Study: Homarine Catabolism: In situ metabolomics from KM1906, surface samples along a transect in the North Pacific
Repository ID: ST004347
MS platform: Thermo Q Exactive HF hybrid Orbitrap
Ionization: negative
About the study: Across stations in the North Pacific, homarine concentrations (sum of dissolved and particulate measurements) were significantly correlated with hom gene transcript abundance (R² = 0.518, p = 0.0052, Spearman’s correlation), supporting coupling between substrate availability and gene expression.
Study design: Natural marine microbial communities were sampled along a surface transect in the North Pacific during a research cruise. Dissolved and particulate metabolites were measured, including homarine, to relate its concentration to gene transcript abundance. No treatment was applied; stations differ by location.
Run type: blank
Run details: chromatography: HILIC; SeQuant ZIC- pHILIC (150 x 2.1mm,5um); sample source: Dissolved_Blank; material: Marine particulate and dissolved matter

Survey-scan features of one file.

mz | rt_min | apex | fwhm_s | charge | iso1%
212.240 | 3.90 | 9.8e4 | 7 | - | -
123.799 | 3.90 | 4.3e4 | 17 | - | -
115.003 | 3.92 | 6.9e4 | 34 | - | -
233.924 | 3.92 | 5.3e4 | 12 | - | -
292.192 | 3.92 | 5.0e4 | 6 | - | -
86.024 | 3.93 | 1.8e5 | 6 | - | -
121.051 | 3.93 | 1.2e5 | 12 | - | -
283.630 | 3.93 | 6.5e4 | 11 | - | -
209.999 | 3.95 | 8.3e4 | 20 | - | -
117.928 | 3.95 | 6.7e4 | 12 | - | -
122.967 | 3.97 | 7.9e4 | 47 | - | -
88.003 | 3.97 | 6.2e4 | 12 | - | -
123.844 | 3.97 | 5.7e4 | 30 | - | -
199.007 | 3.97 | 5.4e4 | 7 | - | -
265.157 | 3.97 | 5.0e4 | 7 | - | -
91.980 | 3.97 | 4.2e4 | 7 | - | -
129.018 | 3.97 | 3.5e4 | 7 | - | -
82.953 | 3.98 | 7.8e4 | 7 | - | -
298.914 | 3.98 | 4.7e4 | 8 | - | -
198.954 | 3.98 | 4.4e4 | 9 | - | -
234.921 | 3.98 | 4.3e4 | 6 | - | -
135.044 | 3.98 | 3.7e4 | 8 | - | -
103.998 | 4.00 | 1.6e5 | 145 | - | -
71.013 | 4.00 | 1.3e5 | 22 | - | -
63.961 | 4.00 | 6.0e4 | 17 | - | -
91.029 | 4.01 | 2.9e5 | 9 | - | -
65.013 | 4.01 | 2.4e5 | 5 | - | -
92.024 | 4.01 | 1.7e5 | 9 | - | -
105.045 | 4.01 | 1.3e5 | 16 | - | -
358.881 | 4.01 | 7.7e4 | 9 | - | -
228.932 | 4.01 | 6.0e4 | 24 | - | -
211.911 | 4.04 | 2.9e5 | 8 | - | -
212.017 | 4.04 | 1.4e5 | 51 | - | -
132.056 | 4.06 | 2.6e5 | 10 | - | -
107.043 | 4.06 | 1.2e5 | 7 | - | -
99.019 | 4.06 | 1.2e5 | 18 | - | -
414.876 | 4.06 | 5.1e4 | 21 | - | -
94.931 | 4.06 | 5.1e4 | 4 | - | -
311.902 | 4.06 | 4.3e4 | 6 | - | -
170.996 | 4.07 | 6.3e4 | 9 | - | -
95.028 | 4.07 | 5.8e4 | 7 | - | -
169.098 | 4.09 | 7.1e4 | 44 | - | -
113.060 | 4.09 | 5.9e4 | 14 | - | -
165.019 | 4.09 | 4.3e4 | 7 | - | -
61.001 | 4.11 | 2.4e5 | 10 | - | -
131.070 | 4.11 | 4.5e4 | 7 | - | -
87.008 | 4.12 | 1.1e5 | 30 | - | -
164.035 | 4.15 | 6.6e4 | 29 | - | -
93.017 | 4.17 | 6.4e4 | 19 | - | -
112.998 | 4.17 | 6.2e4 | 7 | - | -
212.241 | 4.18 | 9.3e4 | 6 | - | -
156.943 | 4.20 | 6.8e4 | 59 | - | -
88.003 | 4.20 | 5.8e4 | 9 | - | -
74.024 | 4.20 | 5.5e4 | 7 | - | -
123.866 | 4.20 | 4.1e4 | 8 | - | -
200.002 | 4.23 | 1.2e5 | 27 | - | -
82.040 | 4.25 | 2.7e5 | 8 | - | -
82.029 | 4.25 | 2.3e5 | 5 | - | -
68.013 | 4.25 | 2.2e5 | 6 | - | -
65.997 | 4.25 | 1.7e5 | 15 | - | -
111.055 | 4.25 | 1.6e5 | 30 | - | -
194.076 | 4.25 | 1.4e5 | 13 | - | -
81.045 | 4.25 | 1.3e5 | 20 | - | -
148.051 | 4.25 | 1.2e5 | 14 | - | -
138.066 | 4.25 | 1.2e5 | 7 | - | -
97.040 | 4.25 | 9.0e4 | 9 | - | -
100.039 | 4.25 | 8.2e4 | 40 | - | -
171.066 | 4.25 | 8.1e4 | 23 | - | -
206.046 | 4.25 | 7.0e4 | 36 | - | -
95.024 | 4.25 | 6.8e4 | 28 | - | -
96.008 | 4.25 | 6.4e4 | 13 | - | -
172.007 | 4.25 | 4.4e4 | 10 | - | -
88.039 | 4.26 | 6.9e4 | 33 | - | -
188.939 | 4.26 | 6.8e4 | 19 | - | -
143.071 | 4.28 | 6.6e4 | 59 | - | -
63.961 | 4.28 | 6.1e4 | 22 | - | -
216.921 | 4.29 | 5.9e4 | 6 | - | -
358.881 | 4.31 | 5.2e4 | 15 | - | -
215.083 | 4.32 | 6.7e4 | 26 | - | -
311.902 | 4.32 | 5.9e4 | 16 | - | -
146.965 | 4.32 | 4.7e4 | 7 | - | -
212.240 | 4.34 | 1.7e5 | 9 | - | -
208.934 | 4.34 | 8.1e4 | 47 | - | -
127.039 | 4.34 | 6.2e4 | 8 | - | -
62.970 | 4.34 | 4.9e4 | 5 | - | -
101.023 | 4.36 | 7.4e4 | 51 | - | -
122.967 | 4.36 | 7.0e4 | 25 | - | -
95.028 | 4.36 | 4.6e4 | 4 | - | -
113.060 | 4.36 | 4.1e4 | 6 | - | -
91.029 | 4.37 | 2.5e5 | 8 | - | -
92.024 | 4.37 | 2.4e5 | 5 | - | -
105.045 | 4.37 | 1.5e5 | 5 | - | -
120.056 | 4.37 | 1.5e5 | 5 | - | -
134.035 | 4.37 | 1.4e5 | 15 | - | -
68.013 | 4.37 | 1.1e5 | 7 | - | -
150.066 | 4.37 | 1.0e5 | 8 | - | -
99.044 | 4.37 | 6.2e4 | 8 | - | -
96.056 | 4.37 | 4.9e4 | 7 | - | -
95.975 | 4.39 | 8.6e4 | 36 | - | -
242.013 | 4.39 | 8.3e4 | 18 | - | -
170.996 | 4.39 | 6.4e4 | 26 | - | -
209.999 | 4.40 | 9.4e4 | 7 | - | -
188.035 | 4.40 | 8.9e4 | 30 | - | -
227.052 | 4.40 | 6.5e4 | 8 | - | -
233.924 | 4.40 | 6.3e4 | 39 | - | -
123.774 | 4.40 | 3.9e4 | 10 | - | -
174.954 | 4.42 | 1.9e5 | 64 | - | -
221.154 | 4.42 | 9.1e4 | 47 | - | -
93.017 | 4.42 | 6.0e4 | 20 | - | -
61.001 | 4.43 | 2.6e5 | 9 | - | -
261.096 | 4.43 | 1.1e5 | 39 | - | -
123.843 | 4.43 | 5.3e4 | 9 | - | -
336.899 | 4.45 | 1.3e5 | 36 | - | -
117.018 | 4.47 | 6.4e4 | 45 | - | -
112.998 | 4.48 | 5.5e4 | 22 | - | -
292.892 | 4.50 | 1.6e5 | 54 | - | -
161.035 | 4.50 | 1.1e5 | 12 | - | -
188.939 | 4.50 | 7.1e4 | 14 | - | -
144.975 | 4.50 | 5.4e4 | 19 | - | -
208.934 | 4.51 | 7.7e4 | 20 | - | -
258.921 | 4.53 | 1.1e5 | 142 | - | -
131.070 | 4.53 | 8.4e4 | 35 | - | -
311.902 | 4.53 | 5.1e4 | 5 | - | -
292.192 | 4.54 | 7.5e4 | 37 | - | -
216.921 | 4.56 | 6.2e4 | 14 | - | -
127.039 | 4.56 | 5.4e4 | 7 | - | -
166.957 | 4.56 | 3.9e4 | 12 | - | -
265.896 | 4.59 | 1.5e5 | 15 | - | -
100.039 | 4.59 | 9.3e4 | 7 | - | -
156.954 | 4.59 | 6.3e4 | 19 | - | -
358.881 | 4.59 | 4.8e4 | 6 | - | -
107.035 | 4.61 | 3.0e5 | 8 | - | -
82.040 | 4.61 | 2.0e5 | 7 | - | -
92.024 | 4.61 | 1.3e5 | 7 | - | -
122.071 | 4.61 | 8.6e4 | 122 | - | -
123.844 | 4.61 | 4.1e4 | 7 | - | -
163.062 | 4.62 | 1.0e5 | 6 | - | -
107.043 | 4.62 | 8.5e4 | 20 | - | -
121.051 | 4.62 | 8.2e4 | 17 | - | -
118.040 | 4.62 | 6.3e4 | 7 | - | -
99.019 | 4.62 | 4.4e4 | 6 | - | -
124.051 | 4.62 | 4.2e4 | 8 | - | -
157.086 | 4.64 | 6.0e4 | 12 | - | -
130.040 | 4.65 | 7.2e4 | 10 | - | -
110.035 | 4.65 | 6.9e4 | 11 | - | -
171.067 | 4.65 | 6.0e4 | 10 | - | -
61.036 | 4.68 | 7.3e4 | 19 | - | -
88.003 | 4.68 | 6.1e4 | 13 | - | -
88.039 | 4.70 | 1.0e5 | 29 | - | -
117.055 | 4.70 | 4.9e4 | 5 | - | -
123.867 | 4.73 | 3.5e4 | 6 | - | -
134.035 | 4.76 | 1.0e5 | 10 | - | -
150.066 | 4.76 | 9.0e4 | 10 | - | -
212.241 | 4.79 | 1.0e5 | 5 | - | -
61.969 | 4.79 | 6.6e4 | 9 | - | -
166.050 | 4.79 | 6.4e4 | 7 | - | -
313.931 | 4.81 | 2.9e5 | 12 | - | -
212.019 | 4.81 | 1.5e5 | 41 | - | -
65.997 | 4.81 | 1.0e5 | 11 | - | -
283.630 | 4.81 | 7.1e4 | 54 | - | -
95.024 | 4.81 | 6.9e4 | 6 | - | -
81.045 | 4.82 | 8.1e4 | 14 | - | -
206.163 | 4.82 | 7.6e4 | 13 | - | -
115.003 | 4.82 | 6.3e4 | 36 | - | -
143.107 | 4.84 | 2.9e5 | 449 | - | -
111.055 | 4.84 | 9.3e4 | 7 | - | -
236.953 | 4.84 | 7.2e4 | 7 | - | -
61.998 | 4.87 | 1.8e5 | 8 | - | -
249.970 | 4.87 | 7.1e4 | 42 | - | -
111.019 | 4.89 | 1.1e5 | 12 | - | -
135.035 | 4.89 | 7.2e4 | 27 | - | -
212.241 | 4.90 | 2.2e5 | 4 | - | -
101.023 | 4.90 | 7.9e4 | 6 | - | -
120.056 | 4.93 | 2.0e5 | 9 | - | -
112.998 | 4.95 | 9.8e4 | 19 | - | -
61.861 | 4.96 | 1.3e5 | 7 | - | -
417.905 | 4.98 | 1.5e5 | 21 | - | -
251.890 | 4.99 | 7.9e4 | 20 | - | -
209.949 | 5.01 | 2.3e5 | 27 | - | -
129.055 | 5.01 | 1.2e5 | 33 | - | -
161.913 | 5.02 | 1.6e5 | 16 | - | -
124.983 | 5.04 | 2.8e5 | 21 | - | -
316.921 | 5.04 | 1.4e5 | 29 | - | -
249.893 | 5.06 | 1.6e5 | 19 | - | -
134.035 | 5.07 | 7.6e4 | 11 | - | -
231.943 | 5.09 | 2.4e5 | 27 | - | -
273.076 | 5.10 | 2.6e5 | 13 | - | -
339.928 | 5.10 | 1.7e5 | 22 | - | -
227.048 | 5.10 | 1.4e5 | 10 | - | -
157.011 | 5.10 | 1.1e5 | 8 | - | -
401.899 | 5.10 | 1.0e5 | 6 | - | -
225.926 | 5.10 | 8.8e4 | 8 | - | -
284.268 | 5.12 | 1.1e5 | 27 | - | -
82.029 | 5.13 | 1.0e5 | 5 | - | -
62.013 | 5.16 | 2.2e5 | 6 | - | -
221.155 | 5.16 | 6.7e4 | 6 | - | -
61.969 | 5.19 | 7.0e4 | 6 | - | -
88.003 | 5.19 | 6.3e4 | 11 | - | -
190.001 | 5.21 | 1.2e5 | 25 | - | -
168.050 | 5.21 | 8.2e4 | 94 | - | -
63.961 | 5.21 | 5.7e4 | 8 | - | -
109.941 | 5.26 | 7.8e4 | 14 | - | -
180.090 | 5.27 | 1.4e5 | 31 | - | -
113.060 | 5.29 | 5.2e4 | 34 | - | -
283.630 | 5.30 | 6.2e4 | 7 | - | -
145.051 | 5.32 | 2.0e5 | 7 | - | -
123.055 | 5.32 | 1.7e5 | 5 | - | -
206.163 | 5.32 | 8.2e4 | 64 | - | -
114.019 | 5.32 | 5.2e4 | 7 | - | -
93.017 | 5.32 | 5.0e4 | 14 | - | -
183.102 | 5.33 | 5.3e4 | 12 | - | -
178.081 | 5.35 | 2.0e5 | 27 | - | -
172.007 | 5.36 | 4.9e4 | 7 | - | -
101.980 | 5.38 | 6.8e4 | 8 | - | -
257.936 | 5.39 | 8.1e4 | 16 | - | -
112.998 | 5.39 | 5.8e4 | 22 | - | -
146.097 | 5.39 | 5.4e4 | 34 | - | -
169.098 | 5.39 | 4.9e4 | 5 | - | -
314.931 | 5.41 | 3.7e4 | 5 | - | -
143.071 | 5.42 | 7.0e4 | 26 | - | -
228.033 | 5.42 | 5.5e4 | 12 | - | -
127.039 | 5.42 | 4.0e4 | 7 | - | -
163.062 | 5.44 | 4.3e4 | 7 | - | -
219.175 | 5.45 | 4.5e4 | 8 | - | -
211.913 | 5.47 | 2.7e5 | 5 | - | -
135.097 | 5.47 | 9.6e4 | 30 | - | -
181.096 | 5.47 | 5.8e4 | 7 | - | -
94.931 | 5.47 | 5.6e4 | 4 | - | -
201.069 | 5.47 | 5.0e4 | 13 | - | -
68.013 | 5.48 | 1.0e5 | 11 | - | -
81.045 | 5.48 | 6.5e4 | 24 | - | -
136.051 | 5.48 | 6.1e4 | 13 | - | -
99.044 | 5.48 | 5.2e4 | 18 | - | -
96.008 | 5.48 | 4.3e4 | 5 | - | -
107.024 | 5.50 | 5.7e4 | 8 | - | -
156.943 | 5.50 | 4.9e4 | 5 | - | -
137.035 | 5.50 | 4.1e4 | 9 | - | -
414.876 | 5.50 | 4.1e4 | 8 | - | -
88.003 | 5.52 | 5.9e4 | 15 | - | -
162.960 | 5.52 | 5.2e4 | 12 | - | -
72.992 | 5.52 | 5.1e4 | 8 | - | -
146.024 | 5.52 | 4.5e4 | 7 | - | -
187.007 | 5.53 | 9.8e4 | 29 | - | -
117.055 | 5.53 | 7.3e4 | 51 | - | -
99.019 | 5.53 | 5.7e4 | 6 | - | -
129.060 | 5.55 | 7.2e4 | 27 | - | -
157.011 | 5.56 | 7.2e4 | 19 | - | -
122.967 | 5.56 | 5.8e4 | 13 | - | -
215.082 | 5.56 | 5.3e4 | 16 | - | -
117.018 | 5.58 | 5.4e4 | 7 | - | -
61.017 | 5.59 | 3.0e5 | 5 | - | -
91.039 | 5.59 | 1.0e5 | 25 | - | -
126.904 | 5.59 | 4.2e4 | 6 | - | -
188.093 | 5.59 | 3.5e4 | 9 | - | -
249.970 | 5.61 | 6.1e4 | 32 | - | -
61.002 | 5.62 | 1.3e5 | 8 | - | -
114.019 | 5.62 | 7.9e4 | 9 | - | -
135.035 | 5.64 | 6.7e4 | 38 | - | -
144.975 | 5.65 | 6.2e4 | 34 | - | -
87.008 | 5.67 | 7.2e4 | 47 | - | -
88.039 | 5.67 | 6.5e4 | 50 | - | -
123.774 | 5.68 | 4.3e4 | 12 | - | -
358.881 | 5.68 | 3.9e4 | 9 | - | -
227.202 | 5.70 | 8.6e4 | 35 | - | -
165.018 | 5.70 | 4.2e4 | 7 | - | -
283.629 | 5.71 | 6.0e4 | 25 | - | -
254.013 | 5.71 | 5.6e4 | 5 | - | -
99.044 | 5.71 | 5.3e4 | 39 | - | -
219.044 | 5.71 | 4.8e4 | 10 | - | -
176.929 | 5.71 | 4.0e4 | 7 | - | -
212.019 | 5.73 | 1.1e5 | 9 | - | -
82.960 | 5.73 | 5.9e4 | 9 | - | -
123.796 | 5.73 | 3.7e4 | 12 | - | -
61.017 | 5.74 | 2.8e5 | 7 | - | -
211.912 | 5.74 | 2.6e5 | 6 | - | -
212.240 | 5.74 | 1.2e5 | 23 | - | -
149.076 | 5.74 | 7.1e4 | 39 | - | -
112.998 | 5.74 | 5.0e4 | 14 | - | -
120.056 | 5.76 | 2.0e5 | 5 | - | -
145.051 | 5.76 | 1.6e5 | 7 | - | -
157.051 | 5.76 | 1.4e5 | 7 | - | -
136.051 | 5.76 | 1.1e5 | 17 | - | -
130.040 | 5.76 | 1.1e5 | 7 | - | -
118.040 | 5.76 | 1.0e5 | 8 | - | -
121.051 | 5.76 | 1.0e5 | 13 | - | -
171.067 | 5.76 | 9.6e4 | 24 | - | -
150.066 | 5.76 | 7.5e4 | 20 | - | -
124.051 | 5.76 | 6.6e4 | 8 | - | -
93.017 | 5.76 | 4.2e4 | 13 | - | -
473.283 | 5.77 | 1.1e5 | 94 | - | -
292.192 | 5.77 | 6.7e4 | 36 | - | -
117.018 | 5.77 | 5.4e4 | 39 | - | -
414.876 | 5.77 | 5.2e4 | 16 | - | -
143.071 | 5.80 | 5.7e4 | 9 | - | -
63.961 | 5.80 | 4.6e4 | 8 | - | -
242.176 | 5.80 | 4.3e4 | 8 | - | -
107.043 | 5.82 | 8.8e4 | 16 | - | -
65.013 | 5.82 | 8.1e4 | 8 | - | -
208.934 | 5.82 | 7.3e4 | 48 | - | -
96.008 | 5.82 | 5.2e4 | 17 | - | -
156.943 | 5.83 | 6.9e4 | 32 | - | -
293.176 | 5.85 | 1.2e5 | 37 | - | -
211.913 | 5.86 | 2.7e5 | 5 | - | -
88.003 | 5.86 | 6.6e4 | 18 | - | -
137.035 | 5.86 | 4.2e4 | 15 | - | -
172.121 | 5.88 | 8.2e4 | 16 | - | -
115.003 | 5.88 | 6.3e4 | 27 | - | -
358.881 | 5.89 | 5.3e4 | 7 | - | -
238.128 | 5.91 | 5.8e4 | 29 | - | -
176.929 | 5.91 | 5.1e4 | 9 | - | -
129.060 | 5.91 | 4.7e4 | 23 | - | -
103.039 | 5.91 | 3.4e4 | 8 | - | -
183.102 | 5.93 | 3.9e4 | 6 | - | -
72.008 | 5.93 | 3.8e4 | 8 | - | -
121.051 | 5.94 | 1.3e5 | 6 | - | -
123.795 | 5.94 | 3.7e4 | 7 | - | -
91.029 | 5.96 | 2.6e5 | 8 | - | -
79.956 | 5.96 | 6.1e4 | 12 | - | -
103.014 | 5.96 | 5.9e4 | 12 | - | -
124.051 | 5.96 | 4.6e4 | 7 | - | -
135.035 | 5.97 | 5.2e4 | 11 | - | -
170.996 | 5.99 | 6.2e4 | 14 | - | -
113.060 | 5.99 | 6.2e4 | 12 | - | -
171.102 | 5.99 | 5.3e4 | 15 | - | -
254.013 | 6.02 | 7.4e4 | 15 | - | -
166.050 | 6.02 | 5.9e4 | 20 | - | -
239.140 | 6.05 | 1.3e5 | 51 | - | -
127.039 | 6.06 | 3.8e4 | 9 | - | -
123.840 | 6.06 | 3.6e4 | 8 | - | -
414.877 | 6.08 | 4.4e4 | 12 | - | -
312.899 | 6.08 | 4.2e4 | 7 | - | -
161.035 | 6.10 | 5.7e4 | 29 | - | -
134.035 | 6.11 | 2.1e5 | 7 | - | -
105.045 | 6.11 | 2.1e5 | 7 | - | -
136.051 | 6.11 | 2.0e5 | 6 | - | -
81.045 | 6.11 | 1.5e5 | 4 | - | -
172.991 | 6.11 | 1.4e5 | 19 | - | -
107.024 | 6.11 | 1.3e5 | 22 | - | -
150.066 | 6.11 | 1.2e5 | 5 | - | -
97.999 | 6.11 | 1.1e5 | 24 | - | -
111.055 | 6.11 | 1.0e5 | 6 | - | -
206.046 | 6.11 | 5.4e4 | 4 | - | -
268.946 | 6.13 | 8.5e4 | 21 | - | -
157.011 | 6.13 | 6.8e4 | 9 | - | -
129.018 | 6.13 | 3.4e4 | 11 | - | -
258.921 | 6.14 | 9.9e4 | 80 | - | -
117.928 | 6.14 | 5.1e4 | 45 | - | -
143.070 | 6.14 | 4.4e4 | 8 | - | -
188.939 | 6.19 | 7.4e4 | 56 | - | -
242.176 | 6.19 | 4.0e4 | 6 | - | -
61.037 | 6.21 | 4.6e4 | 7 | - | -
146.024 | 6.22 | 7.1e4 | 19 | - | -
228.932 | 6.22 | 7.0e4 | 29 | - | -
130.040 | 6.24 | 2.7e5 | 6 | - | -
121.051 | 6.24 | 2.6e5 | 8 | - | -
150.066 | 6.24 | 2.2e5 | 5 | - | -
163.062 | 6.24 | 2.2e5 | 8 | - | -
157.051 | 6.24 | 2.1e5 | 6 | - | -
136.051 | 6.24 | 2.1e5 | 16 | - | -
105.045 | 6.24 | 2.1e5 | 13 | - | -
171.067 | 6.24 | 2.1e5 | 14 | - | -
118.040 | 6.24 | 2.0e5 | 4 | - | -
110.035 | 6.24 | 1.7e5 | 4 | - | -
133.051 | 6.24 | 1.6e5 | 3 | - | -
147.067 | 6.24 | 1.4e5 | 7 | - | -
138.066 | 6.24 | 1.3e5 | 24 | - | -
137.035 | 6.24 | 6.3e4 | 7 | - | -
206.046 | 6.24 | 4.9e4 | 8 | - | -
137.023 | 6.24 | 4.7e4 | 8 | - | -
144.975 | 6.25 | 5.8e4 | 5 | - | -
219.008 | 6.25 | 5.4e4 | 5 | - | -
223.018 | 6.25 | 4.6e4 | 5 | - | -
312.899 | 6.28 | 4.8e4 | 6 | - | -
122.071 | 6.30 | 9.7e4 | 73 | - | -
234.922 | 6.30 | 7.2e4 | 7 | - | -
212.235 | 6.32 | 2.4e5 | 4 | - | -
92.049 | 6.32 | 2.3e5 | 97 | - | -
212.132 | 6.32 | 1.5e5 | 38 | - | -
135.970 | 6.32 | 1.1e5 | 22 | - | -
68.024 | 6.32 | 9.1e4 | 18 | - | -
311.902 | 6.32 | 7.7e4 | 59 | - | -
358.881 | 6.32 | 7.6e4 | 8 | - | -
88.039 | 6.32 | 6.6e4 | 12 | - | -
146.965 | 6.32 | 4.6e4 | 10 | - | -
227.050 | 6.33 | 1.1e5 | 23 | - | -
146.097 | 6.33 | 5.2e4 | 20 | - | -
164.035 | 6.35 | 1.5e5 | 37 | - | -
93.018 | 6.35 | 9.4e4 | 20 | - | -
115.003 | 6.35 | 6.6e4 | 27 | - | -
300.904 | 6.35 | 5.9e4 | 22 | - | -
370.869 | 6.35 | 5.9e4 | 10 | - | -
81.045 | 6.36 | 1.6e5 | 8 | - | -
65.997 | 6.36 | 1.2e5 | 9 | - | -
159.067 | 6.36 | 9.6e4 | 15 | - | -
111.019 | 6.36 | 9.1e4 | 93 | - | -
96.056 | 6.36 | 7.3e4 | 7 | - | -
100.039 | 6.36 | 6.7e4 | 12 | - | -
88.003 | 6.36 | 4.4e4 | 13 | - | -
169.098 | 6.38 | 8.1e4 | 56 | - | -
61.115 | 6.39 | 1.7e5 | 44 | - | -
